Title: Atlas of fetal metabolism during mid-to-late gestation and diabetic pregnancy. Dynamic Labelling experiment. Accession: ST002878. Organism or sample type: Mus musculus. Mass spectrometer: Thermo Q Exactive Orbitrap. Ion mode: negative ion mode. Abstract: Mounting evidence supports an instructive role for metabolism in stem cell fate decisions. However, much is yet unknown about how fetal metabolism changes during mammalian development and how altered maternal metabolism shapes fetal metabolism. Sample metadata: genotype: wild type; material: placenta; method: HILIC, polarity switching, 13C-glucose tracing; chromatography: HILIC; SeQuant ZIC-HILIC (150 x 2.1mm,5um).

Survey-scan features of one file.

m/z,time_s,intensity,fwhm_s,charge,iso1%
306.0755,462,1.7e6,28,1,11
161.0441,462,7.9e5,28,1,6
231.0612,462,7.5e5,15,1,9
87.0073,462,6.9e5,15,-,-
242.9960,462,4.1e5,15,-,-
488.1604,465,9.4e5,12,1,18
539.1476,465,2.7e5,18,1,16
556.1627,465,2.3e5,12,-,-
146.0444,468,7.2e7,12,1,6
128.0339,468,1.6e7,12,1,5
102.0546,468,1.0e7,9,1,4
166.0277,468,1.6e6,15,-,-
261.0721,468,9.4e5,15,1,9
315.0799,468,8.9e5,12,1,13
453.0997,468,8.0e5,15,1,16
218.0659,468,7.9e5,15,1,9
308.0978,468,7.6e5,12,-,-
168.0264,468,5.4e5,31,-,-
243.0614,468,3.6e5,12,-,-
266.9391,468,2.9e5,12,-,-
204.0502,468,2.7e5,12,-,-
147.0417,468,2.5e5,12,-,-
194.9046,468,2.5e5,12,-,-
110.9839,471,2.7e6,12,-,-
78.9576,471,2.0e6,21,-,-
267.0714,471,8.4e5,15,1,9
104.0339,471,5.4e5,28,-,-
188.9613,471,5.3e5,15,-,-
516.1187,471,4.9e5,12,1,18
291.0827,471,3.9e5,15,-,-
420.0333,471,3.0e5,12,-,-
209.0291,474,7.2e5,43,-,-
74.0233,474,5.9e5,25,-,-
214.0475,477,6.0e6,25,1,5
191.0185,477,2.6e6,43,1,7
88.0390,477,2.0e6,9,1,5
469.1243,477,2.7e5,12,-,-
132.0287,480,3.8e7,25,1,5
96.9682,480,3.4e6,34,-,-
115.0022,480,2.3e6,25,1,4
87.0073,480,1.5e6,34,1,3
160.0601,480,5.3e5,15,1,6
111.0073,480,3.9e5,43,1,7
174.0395,484,2.2e7,25,1,6
247.0385,484,2.5e6,15,1,8
130.0496,484,2.1e6,25,1,5
114.0182,484,1.4e6,25,1,5
334.1246,484,1.2e6,25,1,13
183.0398,484,9.2e5,15,1,8
131.0812,484,8.2e5,22,1,6
301.0643,484,7.9e5,15,1,9
156.0288,484,4.5e5,15,-,-
341.1076,484,3.7e5,25,1,12
169.0605,484,3.6e5,15,1,9
195.0399,484,3.5e5,15,1,11
272.0533,484,3.4e5,15,1,9
474.1447,484,3.1e5,25,1,20
139.0499,484,3.0e5,15,-,-
343.0898,484,2.7e5,22,1,12
213.0505,484,2.6e5,15,-,-
132.0240,484,2.5e5,22,-,-
273.0374,487,8.0e6,15,1,8
209.0114,487,3.1e5,15,-,-
94.9792,490,2.4e6,34,-,-
182.0575,490,2.0e6,28,1,5
300.0480,490,1.0e6,25,1,9
134.0457,490,6.3e5,19,1,6
244.0582,490,6.0e5,28,1,7
122.9838,490,2.7e5,28,-,-
171.0051,496,3.2e6,25,1,3
112.0390,496,3.2e6,29,1,5
190.0167,496,9.6e5,29,-,-
287.0489,496,8.5e5,16,-,-
154.0107,496,4.6e5,19,1,5
620.1354,499,2.5e5,13,-,-
487.0984,502,2.2e6,22,1,15
428.0250,502,2.1e6,22,1,12
89.0230,502,8.3e5,100,-,-
274.1037,502,5.7e5,19,1,9
429.0567,505,4.6e5,23,1,13
280.1029,505,2.6e5,22,1,12
147.0285,509,4.3e6,30,1,5
323.0276,509,2.3e6,26,1,10
129.0179,509,2.1e6,63,1,4
298.0229,509,9.6e5,23,1,8
503.1602,509,5.8e5,19,1,19
224.0223,509,4.3e5,13,-,-
258.0376,509,3.9e5,27,1,7
558.0624,509,3.1e5,22,-,-
316.0333,509,2.6e5,19,-,-
94.9792,512,2.5e6,95,-,-
210.0274,512,2.0e6,23,1,4
117.0179,512,1.3e6,27,1,4
168.9894,512,7.3e5,23,-,-
192.0167,512,2.5e5,23,-,-
421.0632,512,2.4e5,17,-,-
232.0094,512,2.4e5,16,-,-
606.0723,515,3.5e7,20,1,20
302.5327,515,1.4e6,20,1,5
628.0541,515,6.7e5,13,1,18
303.0345,515,2.4e5,23,2,28
426.0209,518,8.7e6,23,1,10
194.9047,518,6.0e5,20,-,-
202.0709,518,3.0e5,27,1,9
261.0066,525,3.6e5,17,-,-
170.9955,525,3.6e5,39,-,-
243.0265,525,3.0e5,27,-,-
179.0548,529,8.1e6,17,1,6
613.1378,529,3.3e6,23,1,23
303.0119,529,1.2e6,17,1,4
367.1039,529,1.2e6,14,-,-
161.0441,529,9.7e5,17,1,6
347.0385,529,8.8e5,20,1,10
217.9880,529,8.4e5,17,-,-
193.0341,529,7.2e5,20,1,6
361.0060,529,5.8e5,14,-,-
307.1502,529,5.2e5,20,1,15
448.1116,529,4.4e5,36,1,19
444.0305,529,3.5e5,17,-,-
340.9963,529,3.5e5,17,-,-
239.0333,529,3.4e5,17,-,-
320.0741,529,3.0e5,14,-,-
366.1075,529,2.8e5,14,-,-
233.0768,529,2.8e5,17,-,-
295.9655,529,2.7e5,17,-,-
322.0434,529,2.6e5,46,-,-
351.0984,529,2.5e5,23,1,13
333.0582,532,6.4e6,16,1,9
78.9576,532,4.9e6,20,-,-
281.0301,532,1.6e6,20,1,10
229.0108,532,8.7e5,23,1,6
145.0128,532,5.8e5,23,-,-
644.1789,532,4.0e5,20,1,25
291.0827,532,2.6e5,23,1,9
208.0274,532,2.6e5,16,-,-
140.0103,535,2.0e7,23,1,2
219.9770,535,3.9e5,23,-,-
297.9545,535,2.8e5,16,-,-
321.0624,535,2.6e5,13,-,-
400.9883,535,2.5e5,16,-,-
105.0179,535,2.4e5,20,-,-
96.9682,538,5.8e6,10,-,-
237.9876,538,1.6e6,16,-,-
259.9698,538,5.1e5,23,-,-
274.1401,542,1.0e6,20,1,11
133.0128,545,3.8e7,26,1,5
115.0022,545,8.7e6,26,1,4
275.0209,545,7.2e5,20,-,-
238.9759,545,3.5e5,17,-,-
71.0124,545,2.9e5,26,-,-
194.9453,548,2.4e6,17,-,-
176.9346,548,1.9e6,20,-,-
292.9226,548,5.7e5,13,-,-
216.9273,548,5.7e5,23,-,-
236.9016,548,4.7e5,26,-,-
254.9124,548,4.6e5,26,-,-
314.9045,548,4.4e5,16,-,-
356.9981,548,3.9e5,20,1,9
122.9054,548,3.8e5,26,-,-
334.8786,548,3.3e5,16,-,-
220.8826,548,2.6e5,20,-,-
259.0216,551,3.1e6,26,1,7
445.0516,555,1.6e6,20,1,11
349.0207,555,1.2e6,13,1,11
166.0529,555,9.8e5,13,-,-
560.1382,555,5.3e5,23,1,21
168.9893,555,3.6e5,23,-,-
348.0244,555,2.9e5,13,-,-
289.0322,558,1.8e6,19,1,10
423.0210,558,1.1e6,23,1,14
629.1327,558,6.9e5,19,1,23
422.0247,558,2.9e5,23,-,-
307.1502,564,4.1e5,23,1,13
135.0284,568,1.5e7,36,1,4
207.0135,568,2.1e6,26,1,6
505.9864,571,1.8e7,19,1,12
565.0457,571,1.7e7,23,1,17
314.0179,571,2.7e6,26,1,8
426.0210,571,1.4e6,23,1,11
527.9689,571,7.9e5,19,1,11
404.0127,571,7.2e5,26,1,12
571.0658,571,7.1e5,23,1,12
242.0330,571,5.9e5,23,1,6
665.2125,571,5.8e5,23,1,30
625.9454,571,4.9e5,23,1,12
535.0352,571,4.6e5,19,1,16
282.0195,571,3.6e5,19,2,18
124.0060,574,9.4e6,26,1,2
195.9909,574,7.5e6,26,1,4
152.0009,574,4.5e6,26,1,3
482.1005,574,9.0e5,23,1,19
289.1146,574,2.4e5,20,1,14
241.0109,577,1.2e6,26,1,6
587.0277,577,4.4e5,20,1,16
402.9936,581,2.3e6,19,1,10
362.0497,581,9.6e5,20,1,11
254.9809,584,5.3e5,30,1,7
132.0288,584,4.4e5,19,-,-
175.0348,584,2.4e5,16,-,-
259.0217,587,5.3e6,23,1,7
